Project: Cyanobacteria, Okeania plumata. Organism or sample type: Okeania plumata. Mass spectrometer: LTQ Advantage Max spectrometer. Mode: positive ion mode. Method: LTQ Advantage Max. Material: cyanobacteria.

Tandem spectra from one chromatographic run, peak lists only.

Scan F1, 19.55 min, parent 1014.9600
| m/z | rel. int. |
|---|---|
| 997.7756 | 100 |
| 982.9750 | 43 |
| 978.6979 | 32 |
| 957.1085 | 33 |
| 948.2522 | 44 |
| 943.3384 | 29 |
| 938.2935 | 35 |
| 934.8923 | 36 |
| 838.3383 | 28 |
| 720.2175 | 38 |
| 712.8536 | 46 |
| 687.1810 | 24 |
| 613.5756 | 26 |
| 533.5199 | 39 |

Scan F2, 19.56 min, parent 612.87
| m/z | rel. int. |
|---|---|
| 603.9577 | 43 |
| 603.2942 | 100 |
| 598.8610 | 40 |
| 595.3701 | 25 |
| 594.3971 | 70 |
| 581.3688 | 39 |
| 580.6099 | 17 |
| 571.3391 | 45 |
| 569.3932 | 33 |
| 540.1511 | 35 |
| 538.9957 | 25 |
| 534.5367 | 18 |
| 519.2688 | 19 |
| 429.1326 | 22 |

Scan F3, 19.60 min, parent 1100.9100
| m/z | rel. int. |
|---|---|
| 1083.5552 | 68 |
| 1069.7145 | 45 |
| 1068.4100 | 100 |
| 1055.2566 | 59 |
| 1029.8241 | 63 |
| 1028.6805 | 76 |
| 1026.1328 | 50 |
| 1009.7781 | 65 |
| 964.2847 | 46 |
| 900.6942 | 46 |
| 824.3691 | 48 |
| 716.5576 | 43 |
| 610.3185 | 43 |
| 517.3990 | 50 |

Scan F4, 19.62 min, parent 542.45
| m/z | rel. int. |
|---|---|
| 527.9923 | 3 |
| 525.5071 | 7 |
| 524.2750 | 9 |
| 515.3027 | 5 |
| 513.4270 | 23 |
| 511.3555 | 56 |
| 508.1816 | 3 |
| 507.1565 | 6 |
| 506.3224 | 100 |
| 484.2518 | 4 |
| 482.3707 | 3 |
| 481.3825 | 6 |
| 469.9553 | 2 |
| 390.2680 | 3 |

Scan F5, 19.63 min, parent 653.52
| m/z | rel. int. |
|---|---|
| 635.2212 | 4 |
| 622.3005 | 33 |
| 621.2439 | 100 |
| 595.3430 | 5 |
| 594.2681 | 14 |
| 593.4413 | 8 |
| 580.3225 | 1 |
| 579.2702 | 3 |
| 566.3848 | 2 |
| 561.3455 | 1 |
| 536.3593 | 4 |
| 535.3480 | 23 |

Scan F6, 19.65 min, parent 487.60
| m/z | rel. int. |
|---|---|
| 478.8565 | 15 |
| 477.7849 | 13 |
| 473.3531 | 16 |
| 472.3005 | 52 |
| 470.4932 | 24 |
| 460.4304 | 38 |
| 459.4711 | 100 |
| 458.2928 | 22 |
| 452.3182 | 14 |
| 451.4202 | 16 |
| 441.3123 | 13 |
| 428.0043 | 17 |
| 359.7997 | 18 |
| 324.1093 | 16 |

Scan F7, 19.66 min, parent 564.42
| m/z | rel. int. |
|---|---|
| 547.3940 | 6 |
| 546.3724 | 37 |
| 545.3970 | 37 |
| 537.4047 | 5 |
| 492.2939 | 41 |
| 491.3900 | 44 |
| 490.5575 | 14 |
| 382.2360 | 62 |
| 381.2358 | 100 |
| 380.2043 | 64 |
| 325.2365 | 6 |
| 310.1935 | 10 |
| 309.1717 | 19 |
| 308.2197 | 16 |

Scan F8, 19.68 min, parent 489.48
| m/z | rel. int. |
|---|---|
| 474.2823 | 75 |
| 472.2035 | 85 |
| 462.3806 | 58 |
| 461.3824 | 100 |
| 457.4023 | 42 |
| 453.1634 | 29 |
| 446.4749 | 45 |
| 398.9271 | 53 |
| 382.3541 | 76 |
| 381.7170 | 46 |
| 376.3055 | 60 |
| 360.1695 | 40 |
| 358.2422 | 36 |
| 308.0864 | 28 |

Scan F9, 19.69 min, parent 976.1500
| m/z | rel. int. |
|---|---|
| 958.7864 | 100 |
| 944.0912 | 18 |
| 903.6302 | 16 |
| 900.2744 | 13 |
| 897.5458 | 29 |
| 821.8436 | 14 |
| 793.4421 | 13 |
| 745.3204 | 83 |
| 731.1724 | 16 |
| 663.2827 | 16 |
| 618.2677 | 27 |
| 536.5231 | 14 |
| 526.7676 | 14 |
| 283.1480 | 15 |

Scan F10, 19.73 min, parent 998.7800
| m/z | rel. int. |
|---|---|
| 785.6105 | 3 |
| 519.3953 | 5 |
| 518.2123 | 4 |
| 517.3713 | 6 |
| 503.4632 | 6 |
| 502.4570 | 7 |
| 478.2839 | 13 |
| 477.3435 | 78 |
| 476.3174 | 84 |
| 475.3052 | 100 |
| 417.3150 | 3 |
| 390.2460 | 3 |
| 364.3090 | 3 |
| 362.1044 | 6 |

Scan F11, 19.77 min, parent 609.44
| m/z | rel. int. |
|---|---|
| 592.3016 | 25 |
| 591.2852 | 100 |
| 578.3914 | 2 |
| 577.2442 | 7 |
| 565.4413 | 3 |
| 563.3315 | 4 |
| 560.3330 | 3 |
| 559.2982 | 11 |
| 550.2671 | 1 |
| 549.2666 | 3 |
| 532.3530 | 6 |
| 531.3667 | 24 |
| 516.3116 | 1 |
| 515.3774 | 4 |

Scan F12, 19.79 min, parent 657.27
| m/z | rel. int. |
|---|---|
| 640.2758 | 10 |
| 639.2620 | 100 |
| 638.6580 | 25 |
| 629.3501 | 2 |
| 625.1484 | 4 |
| 624.3915 | 2 |
| 621.2634 | 4 |
| 611.2120 | 2 |
| 607.3113 | 3 |
| 606.2502 | 3 |
| 603.2014 | 6 |
| 579.2114 | 6 |
| 543.3298 | 2 |
| 542.3240 | 2 |

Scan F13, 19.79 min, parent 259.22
| m/z | rel. int. |
|---|---|
| 241.1956 | 88 |
| 217.1569 | 11 |
| 215.1166 | 9 |
| 203.2083 | 18 |
| 201.0864 | 28 |
| 189.2164 | 12 |
| 185.1346 | 25 |
| 177.1933 | 12 |
| 175.0307 | 100 |
| 171.0624 | 26 |
| 159.1431 | 26 |
| 145.0810 | 9 |
| 135.0708 | 11 |
| 119.0584 | 10 |

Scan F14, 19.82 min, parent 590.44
| m/z | rel. int. |
|---|---|
| 572.3633 | 4 |
| 571.7448 | 2 |
| 559.2672 | 15 |
| 558.3911 | 2 |
| 546.4056 | 1 |
| 541.1298 | 1 |
| 531.3544 | 61 |
| 530.3557 | 100 |
| 519.2209 | 2 |
| 518.2820 | 5 |
| 515.3583 | 5 |
| 513.2955 | 1 |
| 499.2952 | 11 |

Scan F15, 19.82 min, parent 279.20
| m/z | rel. int. |
|---|---|
| 261.1533 | 100 |
| 243.1438 | 66 |
| 223.2165 | 34 |
| 209.2334 | 16 |
| 204.7835 | 49 |
| 194.9730 | 23 |
| 179.1530 | 17 |
| 165.0532 | 23 |
| 151.0552 | 20 |
| 149.0763 | 17 |
| 137.0753 | 32 |
| 123.0207 | 43 |
| 108.9078 | 49 |
| 95.0282 | 36 |

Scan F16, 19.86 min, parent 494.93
| m/z | rel. int. |
|---|---|
| 485.8367 | 19 |
| 481.4562 | 19 |
| 480.1221 | 100 |
| 477.4352 | 36 |
| 467.3224 | 53 |
| 450.5023 | 84 |
| 436.3912 | 21 |
| 435.3947 | 55 |
| 422.2272 | 52 |
| 421.4201 | 38 |
| 406.4960 | 18 |
| 392.4331 | 23 |
| 391.2079 | 45 |
| 288.2215 | 46 |

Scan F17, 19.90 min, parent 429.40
| m/z | rel. int. |
|---|---|
| 415.2747 | 80 |
| 414.2710 | 100 |
| 413.1671 | 20 |
| 412.2279 | 21 |
| 411.2173 | 45 |
| 402.3866 | 17 |
| 401.2614 | 20 |
| 400.2166 | 14 |
| 388.2731 | 14 |
| 387.1338 | 56 |
| 369.2653 | 34 |
| 358.1931 | 25 |
| 287.0634 | 10 |
| 255.1455 | 10 |

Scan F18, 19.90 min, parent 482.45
| m/z | rel. int. |
|---|---|
| 468.3621 | 51 |
| 467.2863 | 16 |
| 465.3691 | 28 |
| 464.3718 | 100 |
| 455.2430 | 23 |
| 454.2313 | 31 |
| 448.4103 | 21 |
| 402.4108 | 15 |
| 370.2314 | 13 |
| 362.3386 | 23 |
| 342.1832 | 18 |
| 334.3102 | 23 |
| 322.2838 | 24 |
| 314.3105 | 16 |

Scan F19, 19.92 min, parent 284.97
| m/z | rel. int. |
|---|---|
| 267.2506 | 5 |
| 257.2591 | 5 |
| 242.7868 | 3 |
| 241.2691 | 2 |
| 240.2990 | 11 |
| 222.9653 | 2 |
| 201.2520 | 2 |
| 177.1245 | 3 |
| 171.0497 | 3 |
| 158.9856 | 2 |
| 102.0174 | 28 |
| 89.0516 | 6 |
| 88.0293 | 100 |
| 85.1137 | 3 |

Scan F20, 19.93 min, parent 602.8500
| m/z | rel. int. |
|---|---|
| 585.4455 | 3 |
| 574.2316 | 7 |
| 531.2880 | 11 |
| 530.2234 | 52 |
| 490.3683 | 22 |
| 489.2489 | 88 |
| 433.4680 | 3 |
| 418.2807 | 19 |
| 417.2175 | 100 |
| 393.2408 | 8 |
| 376.3334 | 4 |
| 375.2411 | 22 |
| 321.2608 | 10 |
| 303.1635 | 6 |

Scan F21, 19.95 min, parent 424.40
| m/z | rel. int. |
|---|---|
| 410.1707 | 100 |
| 408.9337 | 50 |
| 407.1977 | 13 |
| 406.4391 | 15 |
| 398.4133 | 9 |
| 396.9589 | 35 |
| 392.1422 | 13 |
| 388.3700 | 15 |
| 382.1032 | 22 |
| 381.0139 | 9 |
| 364.3650 | 54 |
| 343.1831 | 8 |
| 317.2853 | 6 |
| 294.1824 | 6 |

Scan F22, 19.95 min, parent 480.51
| m/z | rel. int. |
|---|---|
| 462.3041 | 2 |
| 447.8707 | 7 |
| 416.3052 | 13 |
| 393.2962 | 1 |
| 375.2214 | 27 |
| 343.0802 | 100 |
| 315.2251 | 11 |
| 283.1946 | 56 |
| 265.1473 | 2 |
| 255.1723 | 3 |

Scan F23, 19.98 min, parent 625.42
| m/z | rel. int. |
|---|---|
| 608.3005 | 24 |
| 607.2919 | 100 |
| 593.3685 | 4 |
| 582.3056 | 13 |
| 581.3179 | 49 |
| 580.4138 | 4 |
| 566.2882 | 26 |
| 565.2798 | 53 |
| 547.3202 | 4 |
| 539.3024 | 25 |
| 538.3400 | 90 |
| 537.5288 | 18 |
| 522.3285 | 7 |
| 521.2969 | 26 |

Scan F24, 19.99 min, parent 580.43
| m/z | rel. int. |
|---|---|
| 563.3838 | 9 |
| 562.3445 | 67 |
| 561.5074 | 13 |
| 553.4005 | 11 |
| 552.3097 | 24 |
| 501.3708 | 11 |
| 427.1251 | 10 |
| 399.0923 | 100 |
| 364.1179 | 15 |
| 328.1484 | 30 |
| 286.2001 | 18 |
| 228.1078 | 92 |
| 210.1212 | 76 |
| 200.1889 | 12 |

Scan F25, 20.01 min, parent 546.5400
| m/z | rel. int. |
|---|---|
| 529.3760 | 2 |
| 501.4997 | 2 |
| 475.3916 | 28 |
| 474.3101 | 100 |
| 360.2954 | 5 |
| 338.1524 | 1 |
| 323.2256 | 3 |
| 322.1041 | 22 |
| 250.1125 | 3 |

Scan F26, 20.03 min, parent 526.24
| m/z | rel. int. |
|---|---|
| 508.1888 | 17 |
| 507.1488 | 50 |
| 435.0497 | 8 |
| 357.2180 | 8 |
| 356.3138 | 7 |
| 321.2910 | 13 |
| 303.2485 | 6 |
| 302.2846 | 10 |
| 301.1370 | 100 |
| 300.1450 | 74 |
| 293.1057 | 27 |
| 291.9716 | 11 |
| 275.2905 | 16 |
| 274.1883 | 13 |

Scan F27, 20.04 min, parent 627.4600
| m/z | rel. int. |
|---|---|
| 610.2207 | 13 |
| 609.2598 | 100 |
| 583.2689 | 56 |
| 581.4890 | 5 |
| 568.3271 | 15 |
| 567.3303 | 52 |
| 566.2506 | 10 |
| 541.2975 | 12 |
| 540.3203 | 95 |
| 539.3291 | 27 |
| 538.2543 | 10 |
| 524.4149 | 4 |
| 523.3091 | 18 |
| 522.5004 | 8 |

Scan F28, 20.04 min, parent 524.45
| m/z | rel. int. |
|---|---|
| 506.2036 | 38 |
| 505.5445 | 3 |
| 480.1847 | 3 |
| 434.2183 | 6 |
| 405.8620 | 3 |
| 356.1445 | 12 |
| 320.2064 | 17 |
| 302.0985 | 6 |
| 301.0517 | 3 |
| 300.0779 | 100 |
| 292.1848 | 35 |
| 274.1211 | 19 |
| 207.1013 | 4 |
| 182.1264 | 4 |

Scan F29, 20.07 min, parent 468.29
| m/z | rel. int. |
|---|---|
| 454.3814 | 55 |
| 453.3716 | 25 |
| 450.2023 | 100 |
| 441.2527 | 27 |
| 440.3660 | 25 |
| 423.4016 | 15 |
| 412.3680 | 20 |
| 409.3073 | 20 |
| 395.3733 | 11 |
| 389.4496 | 13 |
| 322.2385 | 15 |
| 318.6729 | 14 |
| 285.2525 | 10 |
| 173.2119 | 16 |

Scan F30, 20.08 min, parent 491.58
| m/z | rel. int. |
|---|---|
| 473.3328 | 3 |
| 463.4180 | 2 |
| 447.2891 | 4 |
| 345.3362 | 3 |
| 323.0678 | 7 |
| 322.0679 | 7 |
| 321.3262 | 3 |
| 268.2565 | 6 |
| 267.1365 | 87 |
| 266.1080 | 100 |
| 177.0981 | 35 |
| 175.9874 | 67 |
| 170.1142 | 9 |
| 169.1030 | 20 |
